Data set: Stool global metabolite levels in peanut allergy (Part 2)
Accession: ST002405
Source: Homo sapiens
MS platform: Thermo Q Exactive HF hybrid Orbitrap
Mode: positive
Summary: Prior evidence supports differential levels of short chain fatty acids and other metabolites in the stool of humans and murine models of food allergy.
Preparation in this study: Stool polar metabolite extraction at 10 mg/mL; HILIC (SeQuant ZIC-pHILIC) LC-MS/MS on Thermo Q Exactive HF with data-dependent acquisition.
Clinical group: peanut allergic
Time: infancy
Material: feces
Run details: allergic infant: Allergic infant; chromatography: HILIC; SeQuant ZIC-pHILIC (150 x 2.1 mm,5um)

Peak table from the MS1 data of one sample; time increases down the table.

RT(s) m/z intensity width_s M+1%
417 214.0904 1.2e5 37 -
417 199.0832 1.1e5 8 -
417 201.0875 9.7e4 17 -
418 89.1080 2.2e5 12 -
418 213.1171 1.3e5 25 -
418 317.0824 1.1e5 25 -
418 312.1303 1.0e5 22 -
419 149.0600 2.3e5 14 -
419 203.1032 2.1e5 7 -
419 131.0495 1.8e5 15 -
419 190.0866 1.4e5 14 -
419 162.0384 1.4e5 19 -
419 360.1628 1.3e5 17 -
419 173.1005 1.3e5 13 -
419 180.1599 9.0e4 12 -
421 301.0879 6.4e5 21 14
421 126.0667 2.6e5 18 -
421 144.0812 2.1e5 19 -
421 444.1838 1.6e5 15 -
421 327.1531 1.4e5 17 -
421 249.1252 1.4e5 17 -
421 387.2733 1.4e5 17 -
421 200.0923 1.3e5 14 -
421 160.0431 1.2e5 19 -
421 205.0706 1.1e5 30 -
421 278.1239 1.0e5 25 -
421 159.1132 9.6e4 10 -
421 91.0546 9.6e4 18 -
421 292.1038 9.3e4 28 -
421 339.1534 9.3e4 11 -
422 178.0534 5.6e5 12 -
422 217.0690 5.1e5 10 -
422 296.1349 4.6e5 22 -
422 352.1218 3.5e5 24 17
422 205.1189 2.9e5 38 -
422 118.0657 2.4e5 17 -
422 243.0872 2.3e5 24 19
422 159.0655 2.1e5 14 -
422 246.1072 1.7e5 22 -
422 234.0779 1.7e5 22 -
422 219.0984 1.6e5 19 -
422 299.0718 1.5e5 25 -
422 334.1113 1.5e5 19 -
422 360.1670 1.5e5 13 -
422 99.0445 1.4e5 31 -
422 326.0388 1.2e5 20 -
422 292.1010 1.2e5 27 -
422 149.0238 1.2e5 22 -
422 278.1219 1.1e5 17 -
422 200.1274 1.1e5 21 -
422 184.1175 9.8e4 13 -
422 261.0981 9.7e4 21 -
422 374.1047 8.8e4 24 -
424 301.0904 5.1e5 24 17
424 127.0394 3.7e5 26 -
424 296.1324 3.4e5 29 -
424 213.0980 3.3e5 24 8
424 107.0497 2.5e5 14 -
424 219.0966 2.2e5 12 -
424 207.1134 1.9e5 10 -
424 150.0766 1.7e5 10 -
424 327.1563 1.6e5 15 -
424 183.0653 1.2e5 8 -
424 312.1533 1.1e5 12 -
424 205.0714 1.1e5 11 -
424 200.0533 9.4e4 26 -
425 166.0481 6.4e5 8 -
425 116.0711 5.1e5 35 -
425 166.0510 2.2e5 9 -
425 205.1178 2.2e5 40 -
425 131.0497 1.8e5 11 -
425 312.1499 1.5e5 14 -
425 303.1268 1.4e5 10 -
425 176.0708 1.3e5 18 -
425 261.0950 1.2e5 36 -
425 184.1186 1.2e5 19 -
425 207.1048 9.7e4 19 -
425 111.0815 9.5e4 8 -
426 145.0499 3.2e5 24 -
426 352.1254 2.6e5 28 23
426 387.2689 1.5e5 21 -
426 299.0749 1.5e5 18 -
426 276.1386 1.4e5 15 -
426 177.0762 1.4e5 19 -
426 341.1689 1.3e5 14 -
426 295.0649 1.3e5 13 -
426 359.2668 1.2e5 11 -
426 276.1360 1.1e5 21 -
426 111.0560 1.1e5 14 -
426 444.1885 1.1e5 14 -
426 374.1072 9.8e4 7 -
426 97.0290 9.6e4 23 -
426 128.1074 9.6e4 12 -
426 166.0096 9.4e4 12 -
428 137.0165 2.4e5 12 -
428 222.0750 1.8e5 11 -
428 198.0736 1.4e5 27 -
428 234.0780 1.4e5 29 -
428 164.0379 1.0e5 11 -
428 88.0764 9.8e4 29 -
